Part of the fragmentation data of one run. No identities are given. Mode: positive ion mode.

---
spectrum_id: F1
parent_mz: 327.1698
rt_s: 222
peakList:
  109.0024: 69
  109.0375: 62
  111.0170: 72
  133.0778: 52
  137.0365: 395
  146.0429: 59
  147.0583: 60
  153.0357: 59
  161.0739: 133
  165.0718: 57
  175.0562: 51
  179.0876: 88
  182.0755: 57
  189.0731: 284
  207.0831: 1000
  208.0865: 91
  222.0723: 97
  223.0363: 59
  223.0760: 54
  225.0962: 67
  235.0799: 323
  237.0861: 69
  250.0606: 53
  253.0917: 169
  256.0677: 52
  265.0828: 119
  271.0986: 95
  300.0551: 51

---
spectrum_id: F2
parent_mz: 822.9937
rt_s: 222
peakList:
  84.0519: 38
  115.0607: 31
  116.0418: 49
  120.0584: 34
  169.1123: 79
  213.1059: 1000
  214.1131: 55
  265.1074: 40
  308.1868: 52
  309.1885: 31
  311.1575: 39
  325.1059: 52
  325.1713: 51
  326.1686: 35
  396.2513: 91
  397.2529: 39
  411.2144: 77
  424.2498: 144
  425.2523: 42
  504.3115: 32
  505.3190: 36
  506.2923: 67
  521.3006: 39
  718.4157: 169
  719.4232: 49
  731.4509: 51
  820.3884: 36
  821.3891: 45

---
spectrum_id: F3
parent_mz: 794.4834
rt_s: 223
peakList:
  70.0330: 70
  86.0695: 123
  126.0277: 59
  129.0757: 102
  147.0964: 64
  169.1116: 99
  171.0896: 80
  187.0534: 63
  201.1076: 80
  213.1061: 1000
  214.1058: 61
  251.0851: 112
  268.1539: 152
  287.0999: 61
  308.1842: 102
  334.1589: 61
  339.2295: 82
  350.1641: 67
  376.2162: 69
  411.2171: 64
  449.2238: 61
  476.3230: 79
  506.2959: 92
  562.3173: 61
  578.2420: 67
  718.4128: 103
  791.4277: 96
  792.2014: 75

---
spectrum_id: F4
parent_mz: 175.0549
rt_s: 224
peakList:
  69.0004: 39
  77.0071: 76
  79.0231: 39
  91.0249: 390
  95.0197: 45
  103.0258: 57
  105.0083: 57
  105.0438: 98
  115.0287: 104
  116.0358: 105
  118.0383: 56
  120.0534: 87
  121.9947: 70
  128.0371: 618
  129.0459: 1000
  130.0468: 132
  131.0567: 75
  132.0547: 65
  145.0408: 122
  147.0560: 195
  155.0388: 201
  157.0588: 88
  158.0639: 59
  159.0643: 51
  172.0809: 79
  173.0871: 417

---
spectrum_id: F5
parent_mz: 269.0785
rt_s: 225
peakList:
  167.0395: 339
  168.0431: 44
  185.0517: 390
  186.0544: 49
  206.0656: 51
  223.0704: 1000
  224.0727: 97
  251.0666: 178
  269.0772: 37

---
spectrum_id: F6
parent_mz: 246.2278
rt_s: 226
peakList:
  70.0337: 43
  84.0515: 11
  88.0466: 94
  102.0628: 39
  105.0434: 10
  106.0594: 89
  107.0586: 12
  109.0715: 9
  117.0331: 8
  123.0602: 12
  130.0411: 27
  138.1057: 9
  147.0919: 10
  148.0653: 8
  156.0607: 12
  158.0361: 20
  170.0772: 8
  171.0825: 25
  172.0903: 19
  184.1868: 29
  186.0389: 10
  186.0724: 13
  200.0899: 12
  202.2008: 25
  228.2157: 221
  229.2186: 26
  244.1913: 17
  246.2280: 1000

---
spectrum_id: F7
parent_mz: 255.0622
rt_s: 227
peakList:
  154.0429: 173
  155.0433: 50
  181.0564: 1000
  182.0589: 136
  209.0531: 637
  210.0573: 53
  227.0655: 828
  228.0699: 104
  237.0502: 36
  255.0624: 35

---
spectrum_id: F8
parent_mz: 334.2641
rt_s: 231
peakList:
  91.0253: 762
  92.0284: 90
  198.0737: 104
  199.0753: 39
  242.1964: 985
  243.1996: 126
  334.2641: 1000

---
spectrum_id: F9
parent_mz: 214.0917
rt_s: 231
peakList:
  105.0168: 155
  106.0121: 75
  107.0331: 121
  108.0277: 157
  119.0358: 88
  129.0221: 83
  130.0404: 268
  133.0282: 109
  135.0428: 306
  146.0499: 81
  154.0430: 108
  155.0542: 64
  156.0338: 59
  158.0371: 188
  159.0487: 58
  160.0638: 66
  167.0398: 69
  168.0598: 79
  170.0605: 58
  172.0534: 365
  173.0616: 351
  186.0631: 61
  187.0741: 116
  197.0676: 86
  198.0592: 138
  199.0676: 407
  212.0733: 125
  214.0915: 1000

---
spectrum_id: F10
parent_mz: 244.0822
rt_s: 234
peakList:
  128.0385: 62
  130.0422: 48
  154.0438: 134
  155.0504: 144
  156.0243: 39
  159.0676: 41
  167.0511: 40
  168.0603: 52
  169.0569: 41
  170.0759: 251
  172.0966: 32
  198.0733: 1000
  199.0765: 89
  200.0866: 57
  226.0685: 127
  242.1012: 44

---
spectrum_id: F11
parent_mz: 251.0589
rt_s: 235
peakList:
  115.0285: 55
  135.0560: 75
  147.0583: 88
  158.0494: 43
  159.0047: 54
  160.0301: 47
  161.0387: 37
  173.0389: 207
  174.0471: 287
  175.0544: 95
  175.0922: 48
  187.0021: 630
  188.0058: 72
  189.0002: 44
  189.1072: 38
  193.0131: 63
  193.0683: 36
  202.9973: 31
  204.0074: 33
  219.0308: 1000
  220.0337: 93
  221.0106: 808
  222.0142: 57
  234.0559: 128
  235.1156: 34
  236.0349: 71
  251.0597: 32

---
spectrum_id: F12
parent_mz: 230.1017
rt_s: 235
peakList:
  84.0514: 38
  117.0301: 109
  118.0395: 37
  130.0403: 306
  142.0420: 267
  143.0481: 48
  144.0219: 170
  154.0456: 45
  156.0582: 96
  157.0318: 41
  157.0667: 77
  158.0386: 69
  158.0751: 53
  167.0518: 54
  168.0595: 112
  169.0640: 100
  170.0402: 43
  171.0455: 47
  171.0844: 99
  172.0922: 82
  182.0782: 37
  184.0927: 1000
  185.0673: 116
  185.0940: 102
  186.0721: 106
  193.0549: 38
  197.0654: 45
  212.0867: 59

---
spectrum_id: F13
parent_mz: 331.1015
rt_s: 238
peakList:
  112.0596: 56
  127.0640: 62
  135.0929: 91
  144.0247: 56
  152.0850: 56
  156.0245: 143
  156.0581: 66
  170.0818: 85
  176.0615: 75
  180.0595: 58
  181.0306: 76
  182.0814: 61
  185.0805: 56
  196.0635: 72
  198.0723: 146
  203.0868: 94
  242.0655: 945
  243.0698: 152
  244.0818: 1000
  245.0850: 156
  259.0954: 62
  269.0583: 150
  278.0393: 61
  287.0725: 60
  293.0580: 57
  329.0301: 83
  329.1318: 83
  329.1761: 66

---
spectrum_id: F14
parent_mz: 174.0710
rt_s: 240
peakList:
  91.0252: 61
  103.0266: 45
  104.0221: 57
  106.0384: 54
  117.0315: 52
  118.0390: 52
  127.0293: 48
  128.0370: 375
  129.0449: 157
  130.0405: 1000
  131.0481: 436
  132.0538: 37
  144.0578: 59
  146.0731: 60
  155.0387: 88
  174.0712: 228

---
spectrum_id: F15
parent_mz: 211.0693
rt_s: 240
peakList:
  115.0279: 36
  166.0440: 55
  167.0398: 163
  168.0472: 59
  169.0553: 1000
  170.0584: 80
  185.0530: 50
  192.0489: 61
  193.0569: 840
  194.0600: 91
  211.0691: 738

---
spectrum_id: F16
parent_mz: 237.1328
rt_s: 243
peakList:
  79.0222: 45
  81.0390: 36
  95.0569: 90
  105.0423: 37
  107.0580: 69
  115.0283: 33
  119.0356: 40
  119.0591: 36
  133.0422: 50
  135.0567: 1000
  136.0577: 53
  137.0892: 33
  138.0432: 67
  148.9872: 33
  178.1038: 161
  179.0672: 30
  181.0667: 212
  195.1197: 153
  206.0691: 36
  207.0712: 60
  209.1322: 31
  235.0697: 66
  237.1300: 42

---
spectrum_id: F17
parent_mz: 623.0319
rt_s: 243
peakList:
  269.9221: 42
  289.9306: 47
  331.9450: 109
  351.9510: 64
  393.9631: 163
  413.9704: 106
  415.9658: 116
  455.9825: 154
  457.9789: 64
  475.9901: 144
  477.9855: 303
  478.9820: 45
  540.0033: 829
  541.0036: 100
  558.0131: 281
  559.0168: 47
  623.0317: 1000

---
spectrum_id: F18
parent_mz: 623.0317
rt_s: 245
peakList:
  269.9233: 55
  289.9310: 66
  331.9436: 101
  351.9512: 82
  352.9347: 45
  353.9485: 46
  393.9635: 207
  413.9716: 108
  415.9652: 93
  455.9838: 142
  457.9801: 70
  475.9880: 171
  477.9863: 303
  540.0028: 832
  541.0112: 83
  558.0136: 273
  621.3838: 78
  623.0314: 1000

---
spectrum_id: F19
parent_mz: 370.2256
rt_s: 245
peakList:
  70.0352: 52
  84.0157: 33
  84.0523: 32
  86.0666: 110
  98.0325: 60
  110.0455: 58
  127.0600: 53
  129.0809: 41
  130.0406: 34
  141.0430: 77
  143.0588: 441
  144.0540: 36
  146.0427: 40
  155.0613: 63
  157.0756: 672
  158.0759: 82
  164.0563: 33
  169.0576: 32
  183.1286: 61
  198.0707: 37
  211.1268: 1000
  212.1333: 97
  225.1440: 305
  226.1429: 59
  229.1241: 37
  306.1180: 33
  325.0897: 39
  368.2047: 37

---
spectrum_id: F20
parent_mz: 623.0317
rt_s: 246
peakList:
  269.9229: 40
  289.9308: 47
  291.9278: 45
  329.9518: 42
  331.9453: 74
  351.9518: 64
  353.9487: 37
  393.9641: 185
  413.9723: 118
  415.9662: 129
  455.9839: 161
  457.9765: 61
  475.9903: 238
  477.9867: 324
  478.9806: 54
  540.0045: 886
  541.0040: 102
  558.0169: 246
  623.0320: 1000

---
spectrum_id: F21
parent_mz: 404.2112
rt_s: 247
peakList:
  86.0691: 84
  107.0210: 37
  110.0467: 85
  120.0568: 214
  120.9736: 36
  137.1081: 41
  141.0792: 41
  143.0592: 350
  146.0389: 60
  147.0924: 49
  155.0601: 259
  157.0742: 90
  171.0949: 48
  183.0490: 39
  183.1307: 141
  185.0814: 38
  191.0600: 45
  209.1115: 193
  211.1266: 1000
  212.1310: 137
  245.1133: 381
  263.0687: 347
  280.2097: 36
  281.0799: 90
  309.0773: 39
  342.1538: 82
  362.1444: 37
  402.3893: 40

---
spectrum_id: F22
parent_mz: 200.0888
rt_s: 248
peakList:
  103.0261: 31
  117.0320: 379
  118.0392: 86
  129.0432: 91
  130.0403: 1000
  131.0453: 99
  143.0534: 32
  144.0589: 118
  156.0590: 304
  157.0657: 90
  158.0378: 191
  167.0518: 53
  170.0755: 76
  171.0819: 33
  172.0914: 55

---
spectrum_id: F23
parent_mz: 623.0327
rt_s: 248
peakList:
  329.9516: 40
  331.9450: 99
  351.9509: 73
  353.9456: 60
  373.9555: 50
  393.9620: 181
  413.9715: 95
  415.9670: 122
  455.9837: 161
  457.9778: 84
  475.9901: 181
  477.9874: 325
  540.0037: 954
  541.0047: 94
  558.0162: 242
  623.0322: 1000

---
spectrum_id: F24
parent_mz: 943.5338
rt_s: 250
peakList:
  84.9992: 60
  129.0297: 143
  140.9949: 230
  147.0425: 163
  159.0073: 131
  163.0383: 99
  175.1282: 63
  177.0189: 70
  177.1438: 74
  189.1446: 69
  203.1617: 236
  207.1563: 80
  215.1614: 68
  217.1767: 128
  219.1595: 74
  221.1739: 93
  233.1735: 80
  247.1907: 91
  305.0748: 61
  383.3221: 80
  405.3460: 129
  423.3554: 967
  424.3594: 365
  441.3673: 1000
  442.3702: 353
  581.3836: 63
  599.3943: 180
  600.3953: 67

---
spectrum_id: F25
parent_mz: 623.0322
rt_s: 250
peakList:
  269.9237: 43
  289.9303: 53
  331.9459: 69
  351.9506: 59
  353.9463: 38
  373.9568: 40
  393.9632: 146
  395.9624: 47
  413.9727: 121
  415.9678: 94
  455.9816: 191
  475.9892: 209
  477.9853: 347
  540.0043: 836
  541.0063: 86
  558.0148: 277
  623.0307: 1000

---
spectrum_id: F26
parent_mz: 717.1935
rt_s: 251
peakList:
  585.1453: 53
  587.1489: 30
  626.1507: 40
  627.1601: 26
  639.1589: 72
  640.1639: 44
  641.1563: 73
  642.1522: 26
  644.1618: 466
  645.1662: 228
  646.1590: 314
  647.1624: 146
  648.1570: 162
  649.1596: 44
  657.1689: 329
  658.1714: 129
  659.1668: 184
  660.1687: 113
  661.1656: 94
  662.1747: 38
  681.1697: 39
  683.1671: 33
  699.1803: 36
  701.1823: 22
  702.1746: 43
  703.1763: 26
  704.1659: 28
  717.1916: 1000

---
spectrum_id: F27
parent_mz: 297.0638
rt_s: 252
peakList:
  105.0426: 36
  184.0325: 46
  214.0675: 62
  224.0302: 40
  225.0379: 62
  253.0379: 37
  281.0320: 36
  282.0395: 1000
  283.0436: 148
  297.0646: 393

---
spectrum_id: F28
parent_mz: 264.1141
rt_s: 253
peakList:
  121.0256: 42
  148.0391: 362
  149.0430: 32
  160.0402: 43
  163.9944: 85
  166.0513: 63
  179.0191: 191
  181.0223: 80
  196.0466: 1000
  197.0488: 68
  208.0477: 655
  209.0504: 49

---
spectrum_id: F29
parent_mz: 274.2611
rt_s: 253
peakList:
  70.0333: 20
  88.0462: 85
  102.0636: 37
  106.0590: 87
  212.2207: 13
  230.2319: 31
  256.2489: 189
  257.2529: 21
  274.2607: 1000

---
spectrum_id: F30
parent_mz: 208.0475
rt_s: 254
peakList:
  105.0248: 53
  106.0116: 103
  107.0221: 76
  117.0418: 57
  121.0404: 73
  130.0413: 179
  133.0275: 224
  138.9962: 40
  144.0573: 50
  145.0646: 129
  147.0414: 54
  154.0244: 49
  160.0388: 109
  163.9936: 1000
  164.9982: 143
  166.0134: 63
  169.0539: 120
  173.0669: 55
  179.0185: 618
  180.0217: 73
  181.0356: 44
  188.0883: 299
  189.0898: 128
  192.0128: 171
  193.0231: 46
  193.0578: 157
  208.0476: 409

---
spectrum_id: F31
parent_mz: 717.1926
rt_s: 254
peakList:
  83.0305: 47
  156.0585: 39
  165.1058: 37
  177.1142: 39
  585.1536: 43
  626.1535: 71
  627.1599: 48
  629.1532: 47
  639.1664: 95
  641.1531: 137
  643.1475: 38
  644.1596: 765
  645.1626: 352
  646.1620: 359
  647.1600: 230
  648.1597: 95
  649.1616: 58
  657.1688: 317
  658.1693: 138
  659.1635: 218
  660.1665: 174
  661.1533: 50
  681.1705: 68
  682.1701: 56
  700.1772: 51
  702.1657: 73
  704.1724: 64
  717.1913: 1000

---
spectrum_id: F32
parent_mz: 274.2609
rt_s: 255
peakList:
  70.0332: 36
  71.0539: 6
  72.0560: 8
  88.0463: 112
  89.0516: 10
  102.0646: 44
  106.0592: 78
  212.2187: 21
  228.2126: 5
  230.2320: 45
  256.2490: 146
  257.2545: 23
  274.2604: 1000

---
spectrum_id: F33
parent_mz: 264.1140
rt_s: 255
peakList:
  105.0423: 32
  121.0270: 76
  133.0779: 31
  135.0564: 79
  137.0355: 52
  147.0598: 32
  148.0387: 466
  149.0750: 39
  160.0408: 73
  163.9935: 69
  166.0503: 75
  175.1272: 32
  179.0186: 256
  181.0214: 124
  191.0522: 34
  193.0712: 47
  196.0463: 1000
  197.0477: 107
  198.0425: 67
  207.0826: 38
  208.0473: 709
  209.0485: 57
  231.1223: 42

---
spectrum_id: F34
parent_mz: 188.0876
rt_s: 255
peakList:
  91.0268: 47
  104.0212: 55
  105.0402: 31
  115.0281: 35
  117.0323: 42
  128.0385: 137
  129.0426: 63
  130.0403: 1000
  131.0461: 74
  143.0534: 37
  144.0578: 409
  145.0643: 166
  173.0644: 52
  188.0871: 190

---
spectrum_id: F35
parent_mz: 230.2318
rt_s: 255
peakList:
  81.0368: 57
  105.0411: 51
  125.0421: 51
  127.0106: 74
  144.0592: 51
  167.0521: 50
  187.0222: 48
  212.2197: 407
  213.2266: 74
  230.2311: 1000

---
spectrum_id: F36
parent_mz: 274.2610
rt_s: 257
peakList:
  70.0335: 61
  88.0464: 39
  96.0590: 29
  102.0633: 33
  105.0386: 21
  106.0588: 82
  117.0434: 22
  131.0613: 34
  157.0825: 25
  158.0806: 21
  159.0944: 37
  212.2175: 44
  230.2292: 32
  235.1526: 32
  256.2487: 158
  274.2610: 1000

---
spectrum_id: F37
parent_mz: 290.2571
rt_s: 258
peakList:
  88.0464: 136
  116.0438: 57
  118.0597: 105
  184.0908: 32
  202.0135: 35
  242.2324: 1000
  243.2352: 120
  272.2479: 82
  290.2559: 331

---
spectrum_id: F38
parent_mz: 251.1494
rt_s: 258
peakList:
  105.0394: 66
  106.0375: 43
  109.0397: 90
  109.0739: 45
  110.0443: 43
  111.0195: 41
  111.0533: 52
  121.0381: 54
  123.0542: 41
  129.0437: 47
  131.0488: 43
  133.0383: 122
  134.0443: 43
  135.0562: 1000
  136.0610: 68
  137.0356: 51
  143.0627: 53
  147.0571: 48
  147.0901: 40
  149.0714: 63
  163.0560: 52
  179.0510: 245
  180.0528: 46
  181.0669: 412
  196.0464: 98
  202.0125: 61
  203.0662: 39
  209.1363: 101

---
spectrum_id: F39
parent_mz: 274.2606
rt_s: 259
peakList:
  86.0306: 62
  88.0463: 50
  100.0470: 182
  184.0918: 53
  224.2205: 39
  254.2340: 1000
  255.2363: 190
  256.2441: 69
  272.2454: 203
  274.2612: 375

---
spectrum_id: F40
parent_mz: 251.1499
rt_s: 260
peakList:
  91.0264: 106
  93.0404: 47
  95.0572: 37
  105.0422: 32
  107.0578: 85
  109.0389: 59
  111.0523: 36
  121.0393: 42
  123.0562: 37
  133.0778: 53
  135.0566: 1000
  135.0918: 47
  136.0612: 67
  137.0717: 89
  138.0410: 48
  139.0526: 45
  145.0770: 34
  149.0740: 59
  159.0953: 38
  173.1096: 37
  181.0649: 320
  181.1385: 32
  182.0687: 38
  193.0671: 40
  209.1369: 260
  212.2276: 34
  223.1534: 47
  251.1504: 105

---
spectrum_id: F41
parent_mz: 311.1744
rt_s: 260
peakList:
  111.0179: 114
  125.0372: 46
  153.0320: 244
  163.0928: 31
  181.1016: 59
  191.0869: 120
  193.0693: 34
  209.0992: 1000
  210.1044: 72
  237.0950: 186
  255.1134: 37
  294.1169: 30

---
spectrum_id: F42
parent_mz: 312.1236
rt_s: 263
peakList:
  167.0396: 753
  168.0424: 81
  181.0558: 71
  185.0517: 1000
  186.0551: 112
  195.0369: 140
  213.0494: 250
  221.0908: 31
  248.1036: 194
  249.1068: 30
  266.1151: 619
  267.1200: 103

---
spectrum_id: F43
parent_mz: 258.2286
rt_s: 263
peakList:
  83.0572: 57
  157.0530: 73
  211.0687: 162
  212.2199: 1000
  213.2241: 126
  256.2457: 30

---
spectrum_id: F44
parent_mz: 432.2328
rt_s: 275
peakList:
  84.0136: 46
  91.0259: 46
  93.0412: 45
  105.0419: 51
  107.0590: 218
  111.0164: 44
  112.0089: 43
  119.0328: 47
  119.0598: 1000
  120.0627: 155
  130.0258: 130
  133.0439: 44
  135.0576: 667
  136.0602: 54
  207.0777: 33
  215.1275: 38
  281.1259: 36

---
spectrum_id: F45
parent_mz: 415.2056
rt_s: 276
peakList:
  93.0418: 36
  107.0591: 109
  119.0599: 1000
  120.0633: 131
  135.0572: 131

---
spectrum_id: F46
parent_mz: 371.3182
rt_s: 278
peakList:
  67.0219: 35
  84.0508: 979
  85.0539: 43
  95.0558: 104
  103.0258: 32
  109.0744: 90
  110.0447: 34
  112.0509: 40
  129.0781: 796
  130.0617: 1000
  133.0753: 35
  147.0903: 338
  148.0919: 68
  354.2874: 61
  371.3195: 215

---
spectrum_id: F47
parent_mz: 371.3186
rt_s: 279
peakList:
  70.0325: 55
  72.0491: 69
  84.0510: 1000
  95.0577: 89
  97.0010: 62
  97.0387: 55
  111.0893: 70
  120.0600: 63
  123.0886: 73
  129.0777: 524
  130.0621: 754
  131.0618: 54
  147.0891: 377
  148.9904: 50
  156.0529: 69
  228.2090: 68
  249.0971: 56
  371.3198: 239

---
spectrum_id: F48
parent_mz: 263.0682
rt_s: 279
peakList:
  119.0623: 55
  135.0587: 37
  140.0256: 101
  167.0394: 1000
  168.0410: 65
  174.0293: 43
  185.0512: 479
  186.0530: 123
  195.0367: 47
  213.0452: 40

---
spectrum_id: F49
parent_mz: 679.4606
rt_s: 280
peakList:
  84.0513: 91
  86.0638: 40
  229.1423: 43
  265.1434: 39
  346.0997: 40
  423.3261: 35
  437.1906: 88
  622.0320: 169
  679.4627: 1000

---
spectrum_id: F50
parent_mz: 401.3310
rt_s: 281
peakList:
  70.0327: 190
  84.0518: 72
  97.0487: 45
  97.0735: 70
  111.0919: 36
  112.0575: 55
  114.0746: 48
  115.0606: 1000
  116.0444: 431
  129.0774: 77
  130.0631: 86
  133.0724: 150
  141.0424: 47
  142.9904: 47
  158.0689: 275
  159.0565: 59
  175.0990: 183
  296.2842: 39
  340.2755: 130
  347.2957: 37
  365.3085: 83
  366.2898: 94
  367.2972: 37
  382.3010: 118
  383.3195: 103
  384.3068: 57
  399.3270: 575
  401.3293: 168

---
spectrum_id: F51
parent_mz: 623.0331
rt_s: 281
peakList:
  287.9349: 35
  289.9301: 47
  290.9174: 46
  331.9436: 77
  351.9514: 48
  353.9484: 36
  373.9553: 35
  393.9636: 145
  413.9698: 93
  415.9655: 105
  455.9829: 138
  457.9773: 46
  475.9917: 146
  477.9841: 331
  540.0051: 777
  541.0061: 75
  558.0140: 239
  623.0321: 1000

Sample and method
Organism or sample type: Amycolatopsis sp. AA4
Instrument: impact HD
Preparation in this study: Culture on ISP2 agar 4 days, extracted with 50% MeOH/water, freeze-dried and resuspended; UltiMate 3000 UPLC, Kinetex 1.7 um C18 column, Bruker Maxis Impact Q-TOF, ESI positive.
Genome: CP024894
Strain: AA4
Time: 4 days
Medium: ISP2 agar
Extract: 50% methanol in water
Method: C18 reversed phase, positive ESI, Q-TOF (impact HD)
Data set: Amycolatopsis sp AA4 - small dataset
